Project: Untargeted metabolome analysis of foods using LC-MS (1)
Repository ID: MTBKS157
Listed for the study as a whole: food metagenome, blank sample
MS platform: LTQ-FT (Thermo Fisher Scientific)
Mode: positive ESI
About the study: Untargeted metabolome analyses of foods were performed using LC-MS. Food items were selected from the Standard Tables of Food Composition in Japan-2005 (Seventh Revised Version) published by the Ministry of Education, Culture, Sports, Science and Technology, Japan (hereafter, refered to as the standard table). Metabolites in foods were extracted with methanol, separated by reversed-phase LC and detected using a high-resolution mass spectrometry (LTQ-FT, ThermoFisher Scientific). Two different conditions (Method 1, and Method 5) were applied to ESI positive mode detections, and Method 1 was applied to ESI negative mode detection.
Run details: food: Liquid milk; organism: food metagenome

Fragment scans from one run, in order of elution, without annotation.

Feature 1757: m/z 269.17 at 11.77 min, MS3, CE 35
HIGH, >30%:
212.1359 213.1814
MID, 5-30%:
119.8989 185.1461 196.2164

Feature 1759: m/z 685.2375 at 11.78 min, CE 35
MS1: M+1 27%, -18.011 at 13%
HIGH, >30%:
324.8621 342.8175
MID, 5-30%:
505.0462 649.0571 665.3652 666.6757 667.2778

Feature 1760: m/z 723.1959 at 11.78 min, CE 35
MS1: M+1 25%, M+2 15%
HIGH, >30%:
381.1326

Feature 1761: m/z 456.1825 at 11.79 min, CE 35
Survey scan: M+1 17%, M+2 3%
HIGH, >30%:
277.1676 321.5966 397.1095

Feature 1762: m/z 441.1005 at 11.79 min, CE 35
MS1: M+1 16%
HIGH, >30%:
343.0081
MID, 5-30%:
258.1115 287.0660 324.9900
LOW, <5%:
162.9297 260.7163 422.7906

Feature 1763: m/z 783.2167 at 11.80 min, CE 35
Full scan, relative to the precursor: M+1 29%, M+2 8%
HIGH, >30%:
228.2596 246.8735

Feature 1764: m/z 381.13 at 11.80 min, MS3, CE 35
HIGH, >30%:
166.1490 363.1378

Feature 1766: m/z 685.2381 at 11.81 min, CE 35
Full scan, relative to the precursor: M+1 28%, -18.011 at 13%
HIGH, >30%:
667.0257
MID, 5-30%:
289.1924 342.8014 487.0240 504.8630 648.7021
LOW, <5%:
324.2851

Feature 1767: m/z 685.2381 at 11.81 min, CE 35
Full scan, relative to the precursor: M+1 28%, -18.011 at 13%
HIGH, >30%:
342.8823 649.0287 666.9975
MID, 5-30%:
325.0851 504.9685 666.3538
LOW, <5%:
648.3617

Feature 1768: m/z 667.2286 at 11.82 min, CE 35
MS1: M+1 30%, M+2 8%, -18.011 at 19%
HIGH, >30%:
182.5463 342.6211 551.5338 649.6103

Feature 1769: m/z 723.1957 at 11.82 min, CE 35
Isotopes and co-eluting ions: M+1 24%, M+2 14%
HIGH, >30%:
381.2149

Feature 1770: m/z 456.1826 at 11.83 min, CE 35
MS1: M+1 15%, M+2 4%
HIGH, >30%:
331.1047 337.1122 359.0020 437.0549 437.9171
MID, 5-30%:
396.9506

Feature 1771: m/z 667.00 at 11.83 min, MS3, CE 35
HIGH, >30%:
342.9923 486.5063
MID, 5-30%:
499.0675

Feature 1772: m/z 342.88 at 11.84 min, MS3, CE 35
HIGH, >30%:
286.8304 324.6708

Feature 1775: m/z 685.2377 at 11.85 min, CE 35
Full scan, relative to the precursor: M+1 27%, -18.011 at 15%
HIGH, >30%:
342.8076 504.8756 648.8006 666.8418
MID, 5-30%:
324.8763 486.5583 612.7548 667.4760 673.3578

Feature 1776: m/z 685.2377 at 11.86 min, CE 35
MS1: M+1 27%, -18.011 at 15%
HIGH, >30%:
343.0286 648.8864 667.0237
MID, 5-30%:
324.9915 342.4239 487.0415 505.0530
LOW, <5%:
668.1979

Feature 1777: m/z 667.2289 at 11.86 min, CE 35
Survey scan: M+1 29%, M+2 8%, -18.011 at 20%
HIGH, >30%:
324.8954 487.0317 649.0949
MID, 5-30%:
324.0191 450.7184 486.4266 505.0438 648.4575

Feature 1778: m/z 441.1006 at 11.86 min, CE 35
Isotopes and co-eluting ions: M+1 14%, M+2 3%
HIGH, >30%:
343.0200
MID, 5-30%:
325.0682 423.0113

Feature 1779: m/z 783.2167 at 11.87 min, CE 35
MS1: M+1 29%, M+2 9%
HIGH, >30%:
620.3455 741.5715

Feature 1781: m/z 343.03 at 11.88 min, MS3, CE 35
HIGH, >30%:
325.0408

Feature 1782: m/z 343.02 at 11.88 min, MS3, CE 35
HIGH, >30%:
324.7536

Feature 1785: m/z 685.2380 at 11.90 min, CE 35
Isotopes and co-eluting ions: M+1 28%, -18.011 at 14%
HIGH, >30%:
666.8595
MID, 5-30%:
324.9187 343.1733 486.8163 504.7892 649.0370

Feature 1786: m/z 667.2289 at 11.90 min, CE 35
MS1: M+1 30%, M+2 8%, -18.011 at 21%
HIGH, >30%:
325.0388 341.7781 343.1590 486.9734 505.0553 648.6255 649.4155
MID, 5-30%:
306.6720

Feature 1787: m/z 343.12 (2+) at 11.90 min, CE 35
HIGH, >30%:
325.0299
MID, 5-30%:
162.8813 180.6447 306.6920 324.3345

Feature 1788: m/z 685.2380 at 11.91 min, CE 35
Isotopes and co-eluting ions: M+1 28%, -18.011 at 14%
HIGH, >30%:
344.0530 506.7642 668.7261
MID, 5-30%:
324.8665 669.3464

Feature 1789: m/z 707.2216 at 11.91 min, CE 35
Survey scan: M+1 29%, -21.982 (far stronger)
HIGH, >30%:
365.1733

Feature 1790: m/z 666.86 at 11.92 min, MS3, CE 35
HIGH, >30%:
571.8898

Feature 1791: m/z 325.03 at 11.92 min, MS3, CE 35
HIGH, >30%:
162.8266 307.1466
MID, 5-30%:
116.7898 144.9234 208.9701

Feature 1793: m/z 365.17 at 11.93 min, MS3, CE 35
HIGH, >30%:
305.1291 347.1726
MID, 5-30%:
185.2025 203.1086 245.0814

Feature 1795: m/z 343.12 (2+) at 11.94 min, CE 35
HIGH, >30%:
324.9268
MID, 5-30%:
162.9350 180.8452 306.9284 324.2585

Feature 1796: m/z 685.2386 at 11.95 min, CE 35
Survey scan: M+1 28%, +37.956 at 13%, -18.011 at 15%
HIGH, >30%:
489.1991 543.1482 651.1934 668.9722
MID, 5-30%:
325.3658 326.8642 343.2455 344.8318 376.8028 667.2762

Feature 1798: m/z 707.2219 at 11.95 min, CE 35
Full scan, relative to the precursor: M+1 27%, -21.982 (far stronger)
HIGH, >30%:
365.2257

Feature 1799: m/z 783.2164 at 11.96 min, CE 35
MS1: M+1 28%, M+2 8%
HIGH, >30%:
284.5265 760.1627

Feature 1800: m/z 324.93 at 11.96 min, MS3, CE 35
HIGH, >30%:
163.0409
MID, 5-30%:
144.9708 271.2226 288.7458 306.4951
LOW, <5%:
127.1276

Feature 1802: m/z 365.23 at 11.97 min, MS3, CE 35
HIGH, >30%:
305.1696 347.0472
MID, 5-30%:
202.8938

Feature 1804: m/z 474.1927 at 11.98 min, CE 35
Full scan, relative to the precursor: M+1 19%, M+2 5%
HIGH, >30%:
438.0285 456.3423 462.5364

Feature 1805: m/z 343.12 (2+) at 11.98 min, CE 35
HIGH, >30%:
324.8292
MID, 5-30%:
162.9239 180.7652

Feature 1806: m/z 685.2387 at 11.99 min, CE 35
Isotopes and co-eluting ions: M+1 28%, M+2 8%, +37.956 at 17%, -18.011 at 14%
HIGH, >30%:
326.1530 669.0934
MID, 5-30%:
308.9026 326.9348 506.7798 589.2623 640.7451 650.7658 651.9343

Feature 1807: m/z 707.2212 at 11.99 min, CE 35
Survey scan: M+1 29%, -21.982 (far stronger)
HIGH, >30%:
365.1858

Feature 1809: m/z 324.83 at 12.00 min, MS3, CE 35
HIGH, >30%:
126.8326

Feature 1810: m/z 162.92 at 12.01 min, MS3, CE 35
HIGH, >30%:
144.9209

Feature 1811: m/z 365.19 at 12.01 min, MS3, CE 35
HIGH, >30%:
305.1554 347.1022
MID, 5-30%:
203.0955 287.1979

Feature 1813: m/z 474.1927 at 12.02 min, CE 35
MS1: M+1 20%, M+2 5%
HIGH, >30%:
312.3367 325.1290
MID, 5-30%:
130.1164 292.4976

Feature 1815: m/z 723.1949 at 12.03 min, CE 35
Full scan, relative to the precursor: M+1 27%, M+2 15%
HIGH, >30%:
381.3799
MID, 5-30%:
592.5711

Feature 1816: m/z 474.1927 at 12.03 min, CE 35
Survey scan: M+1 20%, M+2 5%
HIGH, >30%:
234.0731 343.0917 355.1528 377.1108
MID, 5-30%:
315.9177

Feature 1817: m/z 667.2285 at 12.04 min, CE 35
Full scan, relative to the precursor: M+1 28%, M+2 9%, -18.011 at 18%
HIGH, >30%:
325.7827 650.0432
MID, 5-30%:
325.1567 342.7112 343.9373 446.1938 487.0401 488.0955 504.9368 506.2625

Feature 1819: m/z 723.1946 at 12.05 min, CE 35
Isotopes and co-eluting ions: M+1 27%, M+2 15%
HIGH, >30%:
381.2241 382.2097
MID, 5-30%:
586.0729 688.0638

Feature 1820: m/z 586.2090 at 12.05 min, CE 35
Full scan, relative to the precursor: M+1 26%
HIGH, >30%:
244.0624
MID, 5-30%:
190.6151 324.5416

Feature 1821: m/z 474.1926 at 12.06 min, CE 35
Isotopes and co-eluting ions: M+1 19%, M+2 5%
HIGH, >30%:
303.4442 334.1222
MID, 5-30%:
456.7564

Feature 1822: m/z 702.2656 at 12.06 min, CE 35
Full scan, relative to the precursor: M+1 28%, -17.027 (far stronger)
HIGH, >30%:
666.8264

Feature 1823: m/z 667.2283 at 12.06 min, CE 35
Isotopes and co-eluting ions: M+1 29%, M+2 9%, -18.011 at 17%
HIGH, >30%:
488.1042 649.8785
MID, 5-30%:
343.2854 469.9928 563.5836

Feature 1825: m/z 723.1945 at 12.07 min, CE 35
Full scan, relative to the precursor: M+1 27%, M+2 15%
HIGH, >30%:
381.0768
MID, 5-30%:
372.9952

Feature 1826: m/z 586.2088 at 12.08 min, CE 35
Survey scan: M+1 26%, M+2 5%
HIGH, >30%:
243.9962
MID, 5-30%:
365.1837

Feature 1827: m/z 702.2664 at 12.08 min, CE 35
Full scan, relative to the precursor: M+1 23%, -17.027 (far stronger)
HIGH, >30%:
481.0816 642.1779

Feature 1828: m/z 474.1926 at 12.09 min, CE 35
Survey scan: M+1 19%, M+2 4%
HIGH, >30%:
242.0022 344.0345 377.3898 439.0483

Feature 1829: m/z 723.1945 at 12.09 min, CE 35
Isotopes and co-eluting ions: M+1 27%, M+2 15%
HIGH, >30%:
381.1918 383.0410

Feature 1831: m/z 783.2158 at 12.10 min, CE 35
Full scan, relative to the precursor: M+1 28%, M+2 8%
HIGH, >30%:
422.0482 440.7172 747.4704

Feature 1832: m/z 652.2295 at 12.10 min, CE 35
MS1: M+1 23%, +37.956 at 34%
HIGH, >30%:
310.0496
MID, 5-30%:
253.7478 344.3584 375.3486

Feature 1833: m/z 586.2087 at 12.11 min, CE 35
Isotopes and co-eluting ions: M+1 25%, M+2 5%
HIGH, >30%:
244.0187
MID, 5-30%:
365.3688 465.0127

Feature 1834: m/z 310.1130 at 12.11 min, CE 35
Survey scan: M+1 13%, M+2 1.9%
HIGH, >30%:
274.0556 292.0012

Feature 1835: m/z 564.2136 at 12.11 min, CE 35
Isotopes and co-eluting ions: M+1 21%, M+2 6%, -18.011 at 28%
HIGH, >30%:
466.4519 522.3692 528.2244

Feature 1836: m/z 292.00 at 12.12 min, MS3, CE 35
HIGH, >30%:
274.0961
MID, 5-30%:
196.0492 250.1833

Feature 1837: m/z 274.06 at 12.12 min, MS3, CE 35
HIGH, >30%:
167.0014 179.0543 197.0750 214.0612 215.0292 256.0945
MID, 5-30%:
153.9418 170.0446 172.1001 178.2461 181.9957 196.1676 207.8811 226.0040 232.0168 238.1499
LOW, <5%:
120.9980 150.7485 183.9544
